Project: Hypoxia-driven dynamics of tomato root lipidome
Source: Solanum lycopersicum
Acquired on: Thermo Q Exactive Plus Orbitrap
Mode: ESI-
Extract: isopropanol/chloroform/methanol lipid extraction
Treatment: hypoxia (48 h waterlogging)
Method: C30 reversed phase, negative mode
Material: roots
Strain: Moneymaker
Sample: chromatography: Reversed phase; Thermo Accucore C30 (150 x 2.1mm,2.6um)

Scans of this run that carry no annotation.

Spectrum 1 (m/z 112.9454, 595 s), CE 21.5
68.9942;100.00

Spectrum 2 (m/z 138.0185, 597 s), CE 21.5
76.0581;5.38,108.0203;10.83,138.0184;100.00

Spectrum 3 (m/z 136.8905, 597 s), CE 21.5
55.0525;3.87,58.8882;4.38,93.0330;12.73,93.0441;5.61
96.9970;4.49,121.1559;4.63,136.8905;100.00

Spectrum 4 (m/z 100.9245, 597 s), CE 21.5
99.9243;36.89,100.9246;39.87,100.9321;100.00,101.0227;0.88

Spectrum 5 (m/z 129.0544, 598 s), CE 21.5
55.7343;32.20,57.3979;34.13,85.0278;56.93,94.2126;37.77
97.2665;100.00,101.0227;37.13

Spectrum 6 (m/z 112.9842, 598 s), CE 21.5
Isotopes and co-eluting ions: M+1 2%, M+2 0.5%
59.0487;1.17,68.9942;100.00,70.5152;1.77,112.9842;9.77

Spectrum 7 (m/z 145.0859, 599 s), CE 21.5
99.0802;1.41,99.9243;4.09,100.9322;63.87,101.0593;1.66
101.9323;7.97,115.9193;100.00,116.9194;10.22,116.9273;5.26
121.1468;1.25,145.0857;1.86

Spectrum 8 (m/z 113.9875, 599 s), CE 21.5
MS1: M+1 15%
68.9942;100.00,69.9976;78.17,76.9050;2.47,97.9298;13.82
113.9877;16.33

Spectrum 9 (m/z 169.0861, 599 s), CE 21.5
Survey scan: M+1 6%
71.0487;6.29,120.1105;6.48,125.0590;7.67,125.0958;100.00
169.0862;35.99

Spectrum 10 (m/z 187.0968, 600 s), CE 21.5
99.9241;4.58,113.9248;15.67,115.9186;3.86,125.0959;47.09
142.8974;10.62,143.8980;16.03,151.8764;3.71,158.8919;15.98
159.8929;21.74,187.0968;100.00

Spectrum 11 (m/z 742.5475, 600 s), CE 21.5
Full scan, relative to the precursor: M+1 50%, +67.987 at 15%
71.0124;2.50,94.9802;2.37,113.0233;9.93,150.1603;2.55
162.9865;2.51,176.7964;2.35,219.1666;5.24,492.5606;2.75
732.5970;2.83,742.5513;100.00

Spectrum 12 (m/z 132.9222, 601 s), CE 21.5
100.9320;5.76,115.9193;100.00,116.9195;4.44,132.9221;17.07

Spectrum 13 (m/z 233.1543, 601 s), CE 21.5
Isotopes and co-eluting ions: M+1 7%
70.9187;7.50,83.0485;2.07,149.8979;1.43,188.9428;1.71
233.1544;100.00

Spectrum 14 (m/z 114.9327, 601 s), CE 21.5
68.9942;24.87,97.9298;8.70,99.9243;74.17,114.9327;100.00

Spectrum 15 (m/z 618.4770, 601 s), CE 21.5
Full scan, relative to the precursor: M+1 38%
129.8942;0.96,139.1724;1.11,275.2482;1.09,618.4770;100.00

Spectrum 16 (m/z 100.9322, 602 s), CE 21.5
99.9243;35.11,100.9246;38.50,100.9322;100.00,100.9642;0.90

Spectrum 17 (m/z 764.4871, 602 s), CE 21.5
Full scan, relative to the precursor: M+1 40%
84.9454;5.33,168.0049;3.08,277.2172;73.73,279.2328;87.94
279.2643;2.65,413.2110;3.22,502.2593;3.29,504.2704;3.47
718.5145;3.38,764.4875;100.00

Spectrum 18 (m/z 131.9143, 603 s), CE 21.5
70.9529;3.28,70.9571;4.78,99.9242;10.35,100.9321;6.56
115.9193;100.00

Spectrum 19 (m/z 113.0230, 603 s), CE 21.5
59.0487;1.11,68.9942;100.00

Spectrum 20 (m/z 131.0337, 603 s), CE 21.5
76.0666;8.72,85.0641;15.31,87.0437;35.57,99.9244;52.10
113.9248;100.00,131.0341;10.39

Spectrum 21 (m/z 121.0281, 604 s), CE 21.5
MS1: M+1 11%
51.2155;2.85,56.4391;2.75,64.4172;2.96,69.5959;3.06
69.6312;36.06,69.6353;10.33,95.0394;3.04,97.2677;4.71
121.0281;100.00

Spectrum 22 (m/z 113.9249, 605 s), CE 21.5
68.9942;76.71,69.9976;55.62,97.9296;11.32,113.9248;100.00

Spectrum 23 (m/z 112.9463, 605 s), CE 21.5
59.0487;1.19,68.9942;100.00

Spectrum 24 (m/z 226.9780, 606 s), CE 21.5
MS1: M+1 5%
68.9942;7.30,70.8449;2.86,70.8491;2.72,112.9842;100.00

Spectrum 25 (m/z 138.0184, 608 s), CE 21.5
50.0235;6.87,61.9963;5.93,65.0575;6.03,108.0205;10.89
138.0184;100.00

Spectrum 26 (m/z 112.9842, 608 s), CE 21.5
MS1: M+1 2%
68.9942;100.00,112.9841;9.59

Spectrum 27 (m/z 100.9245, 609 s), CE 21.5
79.9751;1.89,100.9245;100.00

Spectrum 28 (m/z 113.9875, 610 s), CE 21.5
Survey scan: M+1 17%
58.0469;2.69,68.9942;100.00,69.9976;89.49,70.9154;17.13
97.9298;14.12,113.9876;22.22

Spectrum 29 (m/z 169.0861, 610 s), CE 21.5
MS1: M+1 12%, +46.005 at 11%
71.0484;7.86,125.0957;100.00,169.0855;39.40

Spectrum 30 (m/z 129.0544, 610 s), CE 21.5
68.6328;37.28,85.0278;61.62,97.2637;51.76,97.2692;100.00
99.9242;50.49,129.0546;81.84

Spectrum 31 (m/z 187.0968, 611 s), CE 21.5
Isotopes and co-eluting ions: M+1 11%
67.0302;3.37,99.9245;4.01,113.9250;10.31,116.9264;3.61
125.0959;30.40,142.8971;8.14,143.8978;11.55,158.8922;13.64
159.8932;20.10,187.0967;100.00

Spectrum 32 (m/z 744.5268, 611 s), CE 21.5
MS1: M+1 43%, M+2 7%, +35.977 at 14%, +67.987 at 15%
71.0125;4.66,89.0230;16.37,101.0229;7.75,113.0228;5.42
119.0337;16.49,161.0439;5.80,179.0546;9.56,518.4548;23.65
536.4642;11.66,698.5219;100.00

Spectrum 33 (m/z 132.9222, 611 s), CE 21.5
100.9322;6.63,115.9193;100.00,116.9194;4.42,132.9221;20.84

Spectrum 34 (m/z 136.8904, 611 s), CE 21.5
93.0330;17.08,93.0442;15.77,134.9598;6.11,136.8905;100.00

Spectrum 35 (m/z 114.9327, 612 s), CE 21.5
51.0184;2.74,51.9400;2.32,68.9942;35.11,80.0008;2.75
97.9298;11.65,99.9243;74.41,114.9326;100.00

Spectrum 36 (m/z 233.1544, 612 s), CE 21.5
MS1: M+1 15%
83.0484;1.45,137.8719;1.42,233.1543;100.00

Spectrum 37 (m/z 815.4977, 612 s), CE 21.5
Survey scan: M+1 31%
297.9795;2.16,349.9416;2.01,533.3314;2.50,720.8383;2.19
815.4987;100.00

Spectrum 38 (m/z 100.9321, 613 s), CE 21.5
99.9243;35.01,100.9246;36.94,100.9321;100.00,100.9614;0.74

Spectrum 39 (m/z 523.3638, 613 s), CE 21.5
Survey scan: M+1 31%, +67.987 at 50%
196.9541;100.00,220.7681;93.80,253.9545;99.02,348.7297;97.75

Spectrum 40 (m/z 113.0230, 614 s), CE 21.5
59.0487;1.05,68.9942;100.00

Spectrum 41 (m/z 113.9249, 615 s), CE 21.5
68.9942;82.18,69.9976;66.89,97.9298;11.49,113.9248;100.00

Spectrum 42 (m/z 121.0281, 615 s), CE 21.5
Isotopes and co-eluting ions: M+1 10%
51.0636;2.76,114.1497;2.64,121.0281;100.00

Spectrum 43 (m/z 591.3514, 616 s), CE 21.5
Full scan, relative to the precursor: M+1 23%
52.9944;8.54,57.0626;9.45,68.9940;11.12,80.1075;8.89
112.9843;100.00,113.1012;11.22,158.9738;11.11,212.1613;11.33
425.2288;12.74

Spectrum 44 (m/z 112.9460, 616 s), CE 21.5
59.0487;1.14,68.9942;100.00

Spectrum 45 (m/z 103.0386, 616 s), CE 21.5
57.0331;100.00,74.0514;14.38,79.9718;14.64,99.9244;16.82
100.9241;49.63,103.0384;37.84

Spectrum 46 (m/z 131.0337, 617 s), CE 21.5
69.0646;100.00,69.0688;44.95,87.0436;18.86,99.9244;32.81
113.9250;48.24,131.0342;9.56

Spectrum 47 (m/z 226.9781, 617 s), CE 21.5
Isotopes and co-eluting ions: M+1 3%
68.9941;6.34,112.9842;100.00,158.9749;1.18

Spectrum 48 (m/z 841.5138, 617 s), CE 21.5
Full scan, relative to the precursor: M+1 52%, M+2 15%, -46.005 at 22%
105.9606;1.38,279.2317;1.85,781.5283;3.84,841.5147;100.00

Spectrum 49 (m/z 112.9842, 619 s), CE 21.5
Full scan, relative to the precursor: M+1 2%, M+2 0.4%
68.9942;100.00,112.9842;10.95

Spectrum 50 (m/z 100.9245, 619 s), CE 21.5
59.8949;2.08,100.9245;100.00

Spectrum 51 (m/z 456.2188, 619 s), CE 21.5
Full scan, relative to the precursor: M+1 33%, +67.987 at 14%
80.0700;18.38,99.9241;67.29,109.1211;16.64,115.9196;34.28
144.9217;40.11,411.2221;100.00,453.4539;19.57

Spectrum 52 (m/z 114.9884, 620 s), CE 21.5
68.9942;55.57,71.0332;4.56,71.0488;5.13,71.1038;4.09
97.9299;12.32,99.9243;100.00,114.9889;9.39

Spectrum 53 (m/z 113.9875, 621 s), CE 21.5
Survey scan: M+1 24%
68.9942;100.00,69.9976;87.11,70.9134;7.98,70.9176;8.54
76.0522;2.67,97.9297;6.10,113.9874;22.51

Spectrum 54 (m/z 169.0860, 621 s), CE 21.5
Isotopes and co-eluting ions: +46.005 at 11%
53.9611;5.52,71.0485;7.10,79.0419;5.40,112.9448;5.85
125.0959;100.00,151.1765;6.49,169.0861;33.40

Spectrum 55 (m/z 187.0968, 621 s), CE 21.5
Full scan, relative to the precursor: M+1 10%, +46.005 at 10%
125.0959;39.36,142.8963;3.27,143.8977;6.92,158.8924;9.33
159.8933;11.33,169.0857;3.49,187.0967;100.00

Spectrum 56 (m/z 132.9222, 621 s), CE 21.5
100.9321;5.04,115.9193;100.00,116.9196;3.78,132.9222;22.00

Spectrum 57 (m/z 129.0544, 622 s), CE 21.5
68.0280;54.64,85.0281;100.00,101.0228;75.00

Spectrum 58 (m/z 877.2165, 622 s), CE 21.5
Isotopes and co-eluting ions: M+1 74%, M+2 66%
76.9907;7.52,91.0205;100.00,96.9584;17.87,98.9399;6.68
143.9474;7.17,161.0443;9.20,165.0399;73.68,223.0278;71.83
239.0594;72.90,297.0473;13.85

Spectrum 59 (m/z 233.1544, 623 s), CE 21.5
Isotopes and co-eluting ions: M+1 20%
62.0802;1.32,70.9184;5.62,70.9227;2.71,75.0075;1.25
83.0487;2.14,175.2024;1.78,176.2207;1.37,233.1543;100.00

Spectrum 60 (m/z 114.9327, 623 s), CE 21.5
68.9942;60.60,97.9296;10.00,99.9242;53.32,103.9456;7.12
114.9326;100.00

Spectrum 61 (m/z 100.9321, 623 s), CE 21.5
58.1112;1.83,59.4768;1.88,68.3216;2.13,97.2636;4.93
97.2695;4.82,100.9321;100.00

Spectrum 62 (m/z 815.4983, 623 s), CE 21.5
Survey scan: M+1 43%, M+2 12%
67.1178;1.69,71.2243;6.96,71.2284;3.90,90.6137;5.36
107.5905;1.79,117.5939;1.63,234.5759;1.60,598.4675;1.80
765.5288;2.75,815.4984;100.00

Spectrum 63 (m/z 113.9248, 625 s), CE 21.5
68.9942;100.00,69.9976;90.72,70.9344;10.42,70.9385;14.40
113.9248;94.38

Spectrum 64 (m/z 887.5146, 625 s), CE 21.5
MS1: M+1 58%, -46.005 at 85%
68.9942;17.30,70.9546;2.64,70.9589;4.21,112.9842;100.00
141.1488;1.61,154.1571;1.28,164.0371;1.41,222.0809;1.30
235.2422;1.39,805.4681;1.70

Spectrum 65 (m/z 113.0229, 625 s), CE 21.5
68.9942;100.00

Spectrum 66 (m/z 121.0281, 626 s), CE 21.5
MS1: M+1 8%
58.7761;3.33,65.0110;3.97,71.2230;7.95,71.2273;13.60
77.3603;3.58,103.3573;3.91,106.0610;3.83,121.0281;100.00

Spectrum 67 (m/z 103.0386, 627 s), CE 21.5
54.9218;14.28,57.0330;100.00,59.0486;21.52,62.8895;17.86
103.0385;27.61

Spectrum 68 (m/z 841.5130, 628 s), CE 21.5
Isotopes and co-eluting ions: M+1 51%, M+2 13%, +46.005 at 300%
61.9867;4.94,65.0266;1.63,340.7515;1.56,506.4725;1.68
749.4280;1.91,841.5143;100.00

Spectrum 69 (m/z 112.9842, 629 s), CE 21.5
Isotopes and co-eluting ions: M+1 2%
68.9942;100.00,112.9842;11.28

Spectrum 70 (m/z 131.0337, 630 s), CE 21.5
85.0644;43.09,87.0438;71.92,88.0386;22.55,99.9241;28.00
113.9246;100.00,131.0336;38.75

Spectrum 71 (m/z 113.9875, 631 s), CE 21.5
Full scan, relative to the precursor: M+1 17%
68.9943;100.00,69.9975;88.82,70.9130;23.74,70.9172;8.33
113.9874;18.42

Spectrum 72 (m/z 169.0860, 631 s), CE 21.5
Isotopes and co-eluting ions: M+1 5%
71.0487;7.43,125.0958;100.00,132.8568;6.22,155.8388;6.75
169.0861;42.33

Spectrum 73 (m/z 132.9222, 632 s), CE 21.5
100.9319;3.92,115.9193;100.00,116.9196;5.67,132.9222;17.19

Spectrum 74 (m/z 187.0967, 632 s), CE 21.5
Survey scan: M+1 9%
125.0957;43.33,142.8968;5.70,143.8974;7.82,158.8916;9.07
159.8927;14.67,187.0968;100.00

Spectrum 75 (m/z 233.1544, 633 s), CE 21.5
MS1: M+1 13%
91.1268;1.61,103.0610;1.60,108.9879;1.35,233.1545;100.00

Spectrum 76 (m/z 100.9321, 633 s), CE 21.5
51.9317;2.97,57.0331;3.99,84.1170;4.16,100.9321;100.00

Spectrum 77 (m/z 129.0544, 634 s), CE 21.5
69.8552;27.47,71.2225;100.00,71.2266;73.54,83.6598;29.91
85.0281;42.87,89.7292;32.93,121.6100;27.08

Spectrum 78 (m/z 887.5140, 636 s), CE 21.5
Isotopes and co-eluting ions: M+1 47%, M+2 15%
68.9942;13.99,70.9365;1.15,70.9406;2.75,112.9842;100.00

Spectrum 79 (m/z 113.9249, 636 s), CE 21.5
68.9942;96.09,69.9976;87.16,87.9579;4.93,97.9297;11.24
113.9249;100.00

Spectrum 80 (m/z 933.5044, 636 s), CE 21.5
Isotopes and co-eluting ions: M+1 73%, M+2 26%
100.9321;21.52,115.9193;56.64,130.9914;1.62,158.9744;100.00
255.7613;1.89,379.3027;1.70,470.5418;1.90

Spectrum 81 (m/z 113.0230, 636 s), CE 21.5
59.0488;1.16,68.9942;100.00

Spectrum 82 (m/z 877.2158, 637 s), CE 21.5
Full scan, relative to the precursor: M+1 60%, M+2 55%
71.0021;5.67,91.0206;85.06,148.0374;5.55,165.0398;79.35
223.0277;100.00,239.0595;73.54,297.0481;10.70

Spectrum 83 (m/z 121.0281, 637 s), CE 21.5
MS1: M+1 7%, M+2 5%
56.3291;3.02,65.8565;3.22,69.0211;24.05,69.0254;76.07
76.1208;3.30,94.8330;3.04,97.2673;7.77,97.5906;3.69
121.0282;100.00

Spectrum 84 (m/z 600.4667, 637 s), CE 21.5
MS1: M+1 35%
238.1658;1.47,250.0095;1.46,283.0207;1.65,317.0572;1.57
344.7226;1.49,484.5338;1.75,600.4665;100.00

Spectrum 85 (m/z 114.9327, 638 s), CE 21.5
68.9942;31.23,86.9647;5.68,97.9300;9.14,99.9243;56.10
114.9327;100.00

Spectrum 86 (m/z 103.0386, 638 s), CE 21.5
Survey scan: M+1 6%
57.0331;100.00,59.0485;24.63,66.8844;12.73,103.0385;46.53

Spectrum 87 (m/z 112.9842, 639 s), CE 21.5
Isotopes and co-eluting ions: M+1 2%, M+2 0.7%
59.0486;1.03,68.9942;100.00,112.9842;10.02

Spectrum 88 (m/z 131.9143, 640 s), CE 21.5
70.0359;34.35,97.8892;2.71,99.9244;10.50,100.9321;7.18
115.8702;2.58,115.9193;100.00

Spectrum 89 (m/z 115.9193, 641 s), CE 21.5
99.9243;10.27,115.9193;100.00

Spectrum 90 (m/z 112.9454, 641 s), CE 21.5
68.9942;100.00

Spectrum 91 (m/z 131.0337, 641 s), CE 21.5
68.8973;15.34,87.0436;69.04,99.9243;64.50,113.9248;100.00

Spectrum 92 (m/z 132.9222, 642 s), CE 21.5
70.9348;3.68,70.9389;2.31,100.9321;5.36,115.9193;100.00
116.9194;3.86,132.9221;21.56

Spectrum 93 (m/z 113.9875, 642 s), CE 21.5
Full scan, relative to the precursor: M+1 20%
52.9454;2.85,68.9942;100.00,69.9975;84.33,70.9125;7.05
70.9167;13.23,97.9299;9.67,113.9876;15.30

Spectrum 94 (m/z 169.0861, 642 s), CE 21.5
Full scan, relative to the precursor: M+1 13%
52.9821;6.13,71.0775;27.69,71.8776;5.91,125.0959;100.00
169.0860;28.17

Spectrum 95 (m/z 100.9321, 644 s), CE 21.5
92.4064;1.14,97.2675;2.49,100.9322;100.00

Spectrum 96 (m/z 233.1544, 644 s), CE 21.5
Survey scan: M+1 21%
75.8832;1.42,83.0488;1.57,105.9319;1.45,111.8823;1.60
173.1622;1.61,188.9424;1.80,219.1068;3.45,233.1543;100.00

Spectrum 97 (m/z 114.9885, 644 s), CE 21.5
52.0602;3.20,59.0907;3.93,68.9942;38.85,97.9297;7.09
99.9243;100.00

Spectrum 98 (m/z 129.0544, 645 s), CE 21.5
59.2607;34.59,85.0279;62.84,95.9272;39.11,97.2652;100.00

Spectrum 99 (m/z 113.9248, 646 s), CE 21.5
59.0487;5.07,68.9943;100.00,69.9976;78.66,97.9299;10.17
113.9249;77.83

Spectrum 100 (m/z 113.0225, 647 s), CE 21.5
59.0488;1.16,68.9942;100.00,70.9532;1.02
